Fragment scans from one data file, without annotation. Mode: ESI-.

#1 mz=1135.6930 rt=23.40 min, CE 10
strong (>30%): 590.3453
medium (5-30%): 591.3489 530.3245
weak (<5%): 531.3279

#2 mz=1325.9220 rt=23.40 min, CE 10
strong (>30%): 540.3298
medium (5-30%): 831.5901 830.5901 541.3334 480.3090
weak (<5%): 829.5795 770.5687 542.3361 481.3119

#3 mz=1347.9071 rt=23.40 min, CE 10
strong (>30%): 590.3454
medium (5-30%): 803.5619 802.5589 591.3488 530.3250
weak (<5%): 742.5372 540.3300 531.3269

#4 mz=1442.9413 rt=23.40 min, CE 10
strong (>30%): 947.6089 452.2778
medium (5-30%): 948.6119 541.3334 540.3299 480.3091 453.2812
weak (<5%): 542.3348 481.3121

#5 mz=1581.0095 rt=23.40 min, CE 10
strong (>30%): 590.3454 540.3300
medium (5-30%): 591.3482 541.3336 530.3248 480.3091

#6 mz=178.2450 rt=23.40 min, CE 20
strong (>30%): 134.0607
medium (5-30%): 135.0446 80.9647 79.9568 59.0136
weak (<5%): 154.1832 135.0639 119.9613 116.8621 98.0607 93.9371 89.1143 81.0964 78.0017

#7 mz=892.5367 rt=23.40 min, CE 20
strong (>30%): 397.2054
medium (5-30%): 398.2086

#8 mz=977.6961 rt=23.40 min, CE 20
strong (>30%): 277.1448
medium (5-30%): 685.5285 278.1483
weak (<5%): 686.5317 233.1551 134.0377 127.1132

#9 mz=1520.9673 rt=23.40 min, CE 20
strong (>30%): 480.3089
medium (5-30%): 530.3012 481.3124
weak (<5%): 531.3055 255.2330

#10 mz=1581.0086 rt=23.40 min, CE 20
strong (>30%): 530.3246 480.3091
medium (5-30%): 590.3456 540.3302 531.3290 481.3125 305.2484 255.2326
weak (<5%): 591.4616 541.3327

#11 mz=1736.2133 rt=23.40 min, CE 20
strong (>30%): 686.5316 685.5281 480.3091
medium (5-30%): 745.5498 540.3302 481.3125 255.2328
weak (<5%): 746.5516 687.5349 541.3333 256.2360 112.9854

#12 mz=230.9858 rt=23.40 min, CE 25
strong (>30%): 230.9858
medium (5-30%): 151.0761
weak (<5%): 203.1437 186.0387 184.9500 162.0681 152.0788 150.1002 149.0967 129.9359 96.9599 80.9648 79.9571 68.9952

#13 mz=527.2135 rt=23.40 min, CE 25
strong (>30%): 527.2132
weak (<5%): 480.3089 331.2632 329.2483 303.2323 255.2324

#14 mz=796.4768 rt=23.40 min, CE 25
strong (>30%): 277.1449
medium (5-30%): 305.2492 283.2649 279.2337 278.1486 233.1554 168.0439 134.0382 127.1137
weak (<5%): 504.3094 306.2527 205.1605 121.0304 107.0512 78.9600

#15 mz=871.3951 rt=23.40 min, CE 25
strong (>30%): 427.3464
medium (5-30%): 575.3623 428.3498 277.1442
weak (<5%): 576.3662 367.1577 315.2212 278.1476 233.1546 152.9955 134.0370 127.1125

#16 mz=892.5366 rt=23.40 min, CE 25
strong (>30%): 397.2054
medium (5-30%): 398.2086
weak (<5%): 96.9605

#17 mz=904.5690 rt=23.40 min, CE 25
strong (>30%): 409.2356 152.9955
medium (5-30%): 410.2392 78.9589
weak (<5%): 277.1438 255.2327 171.0059

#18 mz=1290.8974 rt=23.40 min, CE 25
strong (>30%): 685.5277 530.3247
medium (5-30%): 686.5311 327.2328 306.2517 305.2483 168.0430
weak (<5%): 531.3274 481.3122 480.3097 436.2833 283.2426 280.2357 279.2328 255.2327 122.9848 112.9854 78.9587

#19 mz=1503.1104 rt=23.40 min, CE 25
strong (>30%): 685.5279 279.2328
medium (5-30%): 742.5377 686.5314 327.2327 255.2328 168.0430
weak (<5%): 743.5431 480.3095 303.2321 283.2432 281.2483 280.2364 122.9849 112.9853 78.9588

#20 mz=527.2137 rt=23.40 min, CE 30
strong (>30%): 527.2133
weak (<5%): 331.2634 329.2483 303.2323 255.2326

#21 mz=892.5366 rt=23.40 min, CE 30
strong (>30%): 397.2055
medium (5-30%): 398.2088 96.9609

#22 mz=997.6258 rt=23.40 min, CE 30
strong (>30%): 305.2491 255.2335
medium (5-30%): 502.2935 452.2784 306.2523 256.2365 196.0387
weak (<5%): 501.3935 501.2893 500.2927 499.2909 214.0487 140.0119

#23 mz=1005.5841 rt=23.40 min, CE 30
strong (>30%): 510.2529
medium (5-30%): 511.2559 430.2964 96.9610

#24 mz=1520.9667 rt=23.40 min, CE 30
strong (>30%): 480.3090 255.2328
medium (5-30%): 481.3125 256.2362 224.0691
weak (<5%): 242.0799

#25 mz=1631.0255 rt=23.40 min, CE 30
strong (>30%): 530.3247 305.2483 255.2328
medium (5-30%): 531.3281 480.3091 306.2519 224.0692
weak (<5%): 481.3122 256.2361 242.0797 168.0428

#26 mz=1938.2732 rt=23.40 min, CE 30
strong (>30%): 452.2779 255.2327
medium (5-30%): 453.2814 256.2362 196.0378
weak (<5%): 454.2836 257.2391 214.0484

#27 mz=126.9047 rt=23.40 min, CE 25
strong (>30%): 126.9047
weak (<5%): 126.8810 125.8729

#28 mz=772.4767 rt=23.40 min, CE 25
strong (>30%): 277.1446
medium (5-30%): 278.1480 233.1549 134.0375
weak (<5%): 480.3093 281.2489 255.2331 205.1599 127.1130 121.0297

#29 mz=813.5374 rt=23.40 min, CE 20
strong (>30%): 112.9857
weak (<5%): 685.5286 303.2329 279.2329

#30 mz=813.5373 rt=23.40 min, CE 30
strong (>30%): 112.9862
medium (5-30%): 303.2333 279.2333 168.0436
weak (<5%): 685.5285 327.2331 305.2489 304.2368 255.2333 241.2175 78.9597 68.9963

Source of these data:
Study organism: Homo sapiens
Dataset: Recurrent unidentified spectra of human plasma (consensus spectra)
